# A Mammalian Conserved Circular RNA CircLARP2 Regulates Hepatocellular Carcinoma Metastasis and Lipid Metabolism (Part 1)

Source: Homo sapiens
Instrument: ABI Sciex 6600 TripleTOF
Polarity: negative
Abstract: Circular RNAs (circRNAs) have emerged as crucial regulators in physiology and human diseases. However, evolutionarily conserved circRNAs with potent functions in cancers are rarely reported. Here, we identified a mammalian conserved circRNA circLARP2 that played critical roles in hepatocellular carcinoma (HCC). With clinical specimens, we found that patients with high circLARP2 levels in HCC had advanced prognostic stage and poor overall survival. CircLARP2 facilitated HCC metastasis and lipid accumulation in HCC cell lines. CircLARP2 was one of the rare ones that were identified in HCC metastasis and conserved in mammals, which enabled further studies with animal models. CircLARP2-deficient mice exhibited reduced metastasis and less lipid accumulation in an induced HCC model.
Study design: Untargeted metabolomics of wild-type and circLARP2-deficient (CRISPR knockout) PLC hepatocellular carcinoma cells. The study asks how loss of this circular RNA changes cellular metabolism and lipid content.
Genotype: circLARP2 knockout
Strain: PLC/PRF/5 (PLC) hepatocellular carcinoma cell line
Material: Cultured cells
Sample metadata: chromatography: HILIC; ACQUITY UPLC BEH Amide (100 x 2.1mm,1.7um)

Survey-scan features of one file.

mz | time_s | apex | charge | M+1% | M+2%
138.018 | 487 | 1.3e3 | - | - | -
524.916 | 487 | 1.2e3 | - | - | -
602.916 | 487 | 1.2e3 | - | - | -
423.093 | 487 | 1.2e3 | - | - | -
147.032 | 487 | 1.1e3 | - | - | -
482.257 | 487 | 1.1e3 | - | - | -
464.016 | 487 | 1.1e3 | - | - | -
254.914 | 488 | 5.0e3 | - | - | -
442.017 | 488 | 4.2e3 | - | - | -
595.023 | 488 | 4.0e3 | - | - | -
416.972 | 488 | 2.8e3 | - | - | -
61.018 | 488 | 2.8e3 | - | - | -
540.052 | 488 | 2.5e3 | - | - | -
618.100 | 488 | 1.3e3 | - | - | -
351.052 | 488 | 1.1e3 | - | - | -
376.099 | 489 | 8.3e3 | - | - | -
742.070 | 489 | 4.0e3 | - | - | -
404.131 | 489 | 3.0e3 | - | - | -
522.047 | 489 | 1.3e3 | - | - | -
620.020 | 489 | 8.8e3 | - | - | -
300.051 | 489 | 6.3e3 | - | - | -
243.026 | 489 | 4.5e3 | - | - | -
271.998 | 489 | 3.4e3 | - | - | -
358.051 | 489 | 2.2e3 | - | - | -
643.117 | 489 | 2.1e3 | - | - | -
295.984 | 489 | 1.9e3 | - | - | -
217.001 | 489 | 1.7e3 | - | - | -
308.979 | 489 | 1.5e3 | - | - | -
522.041 | 489 | 1.2e3 | - | - | -
296.983 | 490 | 7.2e3 | - | - | -
300.047 | 490 | 5.9e3 | 1 | 17 | -
686.042 | 490 | 5.7e3 | - | - | -
424.074 | 490 | 3.9e3 | - | - | -
428.077 | 490 | 1.5e3 | - | - | -
475.991 | 490 | 1.5e3 | - | - | -
505.045 | 490 | 1.1e3 | - | - | -
447.130 | 490 | 1.1e3 | - | - | -
966.270 | 491 | 6.0e3 | 1 | 23 | 11
346.056 | 491 | 5.8e3 | 1 | 18 | -
556.121 | 491 | 5.4e3 | 1 | 23 | -
479.144 | 491 | 5.0e3 | - | - | -
497.101 | 491 | 4.0e3 | 1 | 26 | 16
330.057 | 491 | 2.0e3 | - | - | -
593.132 | 491 | 1.8e3 | 1 | 37 | -
131.082 | 491 | 1.6e3 | - | - | -
767.243 | 491 | 1.4e3 | - | - | -
609.226 | 491 | 1.1e3 | - | - | -
305.067 | 491 | 6.6e3 | - | - | -
304.059 | 491 | 3.1e3 | - | - | -
272.086 | 491 | 2.4e3 | - | - | -
305.573 | 491 | 1.6e3 | - | - | -
683.169 | 491 | 1.4e3 | - | - | -
794.213 | 491 | 1.4e3 | - | - | -
948.345 | 491 | 1.2e3 | - | - | -
625.162 | 491 | 1.0e3 | - | - | -
427.076 | 492 | 7.5e3 | - | - | -
306.073 | 492 | 3.1e3 | - | - | -
378.011 | 492 | 3.0e3 | - | - | -
338.052 | 492 | 2.0e3 | - | - | -
388.119 | 492 | 1.7e3 | - | - | -
484.101 | 492 | 1.4e3 | - | - | -
369.062 | 492 | 1.2e3 | - | - | -
535.085 | 493 | 4.6e3 | - | - | -
481.976 | 493 | 2.6e3 | - | - | -
932.347 | 493 | 1.9e3 | - | - | -
561.078 | 493 | 1.8e3 | - | - | -
842.127 | 493 | 1.5e3 | - | - | -
1025.195 | 493 | 1.1e3 | 1 | 28 | -
294.992 | 494 | 3.5e3 | - | - | -
281.036 | 494 | 1.9e3 | - | - | -
171.138 | 494 | 1.3e3 | - | - | -
368.059 | 495 | 6.9e3 | - | - | -
463.101 | 495 | 3.4e3 | 1 | 17 | -
217.007 | 495 | 2.0e3 | - | - | -
85.029 | 495 | 1.8e3 | - | - | -
533.170 | 495 | 1.5e3 | - | - | -
368.057 | 495 | 7.3e3 | - | - | -
323.025 | 495 | 4.6e3 | 1 | 13 | -
129.019 | 495 | 4.0e3 | - | - | -
147.029 | 495 | 2.1e3 | - | - | -
927.213 | 495 | 2.0e3 | 1 | 29 | -
87.008 | 495 | 1.9e3 | - | - | -
130.998 | 495 | 1.6e3 | - | - | -
740.190 | 496 | 3.7e3 | 1 | 35 | 24
744.146 | 496 | 2.7e3 | 1 | 23 | -
918.333 | 496 | 1.6e3 | - | - | -
338.047 | 496 | 1.5e3 | - | - | -
609.215 | 496 | 1.1e3 | - | - | -
990.351 | 496 | 1.0e3 | - | - | -
193.024 | 497 | 3.7e3 | - | - | -
300.047 | 497 | 2.8e3 | 1 | 13 | -
628.155 | 497 | 2.5e3 | 1 | 29 | -
445.087 | 497 | 1.2e3 | - | - | -
646.169 | 497 | 4.9e3 | 1 | 22 | 6
122.984 | 497 | 4.2e3 | - | - | -
244.060 | 497 | 3.7e3 | - | - | -
133.014 | 497 | 3.4e3 | - | - | -
241.060 | 497 | 3.0e3 | - | - | -
380.011 | 497 | 2.8e3 | - | - | -
1110.280 | 497 | 1.3e3 | - | - | -
67.019 | 497 | 1.1e3 | - | - | -
608.212 | 498 | 3.7e3 | - | - | -
829.236 | 498 | 3.4e3 | 1 | 29 | 12
1012.302 | 498 | 2.3e3 | - | - | -
328.163 | 498 | 1.5e3 | 1 | 18 | -
791.279 | 499 | 2.1e3 | 1 | 36 | -
369.060 | 499 | 1.4e3 | - | - | -
1110.291 | 499 | 1.3e3 | - | - | -
548.190 | 499 | 1.3e3 | - | - | -
445.094 | 499 | 1.2e3 | - | - | -
221.060 | 500 | 6.5e3 | - | - | -
1128.337 | 500 | 2.9e3 | - | - | -
239.016 | 500 | 2.7e3 | - | - | -
869.279 | 500 | 2.2e3 | 1 | 44 | 16
1195.367 | 500 | 1.3e3 | - | - | -
1129.325 | 500 | 1.1e3 | - | - | -
929.305 | 501 | 3.0e3 | - | - | -
190.427 | 501 | 1.4e3 | - | - | -
911.292 | 501 | 1.4e3 | - | - | -
131.082 | 502 | 1.7e3 | - | - | -
930.297 | 502 | 1.1e3 | - | - | -
338.989 | 502 | 5.0e3 | - | - | -
351.108 | 502 | 1.6e3 | - | - | -
157.122 | 504 | 1.8e3 | - | - | -
293.994 | 504 | 1.4e3 | - | - | -
145.098 | 504 | 8.4e3 | 1 | 8 | -
294.992 | 504 | 4.0e3 | - | - | -
193.026 | 504 | 2.7e3 | - | - | -
308.980 | 504 | 1.3e3 | - | - | -
991.499 | 504 | 1.1e3 | - | - | -
241.057 | 505 | 2.2e3 | - | - | -
991.699 | 505 | 1.1e3 | - | - | -
158.925 | 505 | 1.1e3 | - | - | -
296.036 | 506 | 1.5e3 | - | - | -
173.104 | 506 | 1.4e3 | - | - | -
171.140 | 506 | 1.2e3 | - | - | -
545.176 | 506 | 1.7e3 | 2 | 53 | -
515.161 | 506 | 1.1e3 | - | - | -
323.030 | 507 | 2.7e3 | - | - | -
545.172 | 507 | 1.9e3 | 2 | 48 | -
1091.360 | 507 | 1.9e3 | 1 | 43 | 20
1031.336 | 507 | 1.5e3 | 1 | 47 | -
308.976 | 508 | 1.1e3 | - | - | -
626.199 | 511 | 3.7e3 | 2 | 48 | -
157.124 | 511 | 1.5e3 | - | - | -
485.199 | 511 | 1.3e3 | 1 | 25 | -
617.196 | 511 | 1.1e3 | - | - | -
346.055 | 512 | 3.7e3 | - | - | -
184.985 | 512 | 2.3e3 | - | - | -
596.191 | 512 | 2.0e3 | 1 | 22 | -
483.105 | 512 | 1.5e3 | - | - | -
1193.382 | 512 | 1.3e3 | 1 | 50 | -
1193.391 | 512 | 1.0e3 | 1 | 60 | -
254.911 | 514 | 1.2e3 | - | - | -
707.230 | 515 | 4.6e3 | 2 | 54 | -
427.076 | 515 | 3.3e3 | - | - | -
677.216 | 515 | 2.5e3 | 2 | 58 | -
737.241 | 516 | 1.2e3 | 1 | 27 | -
565.046 | 516 | 5.1e3 | - | - | -
698.227 | 516 | 1.3e3 | 2 | 66 | -
248.022 | 517 | 1.1e3 | - | - | -
217.003 | 517 | 2.2e3 | - | - | -
323.025 | 517 | 2.2e3 | - | - | -
788.252 | 517 | 1.8e3 | 2 | 67 | -
612.150 | 517 | 1.6e3 | - | - | -
296.982 | 518 | 1.7e3 | 1 | 15 | -
247.038 | 519 | 1.1e3 | - | - | -
346.058 | 521 | 2.7e3 | - | - | -
323.028 | 521 | 1.7e3 | - | - | -
236.902 | 522 | 3.0e3 | - | - | -
515.290 | 522 | 1.8e3 | - | - | -
254.916 | 523 | 1.4e3 | 1 | 14 | -
295.997 | 524 | 1.2e3 | - | - | -
515.293 | 525 | 2.5e3 | - | - | -
296.985 | 525 | 1.4e3 | - | - | -
293.996 | 525 | 2.2e3 | - | - | -
247.039 | 525 | 1.5e3 | - | - | -
254.911 | 525 | 1.5e3 | 1 | 12 | -
239.015 | 526 | 2.0e3 | 1 | 18 | -
368.058 | 526 | 3.2e3 | - | - | -
294.000 | 527 | 2.2e3 | - | - | -
385.007 | 527 | 1.6e3 | - | - | -
296.036 | 527 | 1.5e3 | - | - | -
243.028 | 527 | 1.0e3 | - | - | -
174.946 | 527 | 3.3e3 | - | - | -
248.023 | 527 | 1.1e3 | - | - | -
372.969 | 528 | 1.7e3 | - | - | -
280.039 | 530 | 1.5e3 | - | - | -
193.024 | 530 | 2.0e3 | - | - | -
190.018 | 530 | 1.1e3 | - | - | -
234.913 | 530 | 2.5e3 | - | - | -
387.114 | 530 | 2.3e3 | - | - | -
403.995 | 530 | 1.2e3 | - | - | -
254.915 | 530 | 1.0e3 | - | - | -
740.286 | 530 | 1.3e3 | 1 | 34 | 18
293.996 | 531 | 2.2e3 | - | - | -
554.128 | 531 | 1.3e3 | - | - | -
173.011 | 533 | 5.6e3 | - | - | -
248.972 | 533 | 1.2e3 | - | - | -
294.993 | 534 | 7.6e3 | - | - | -
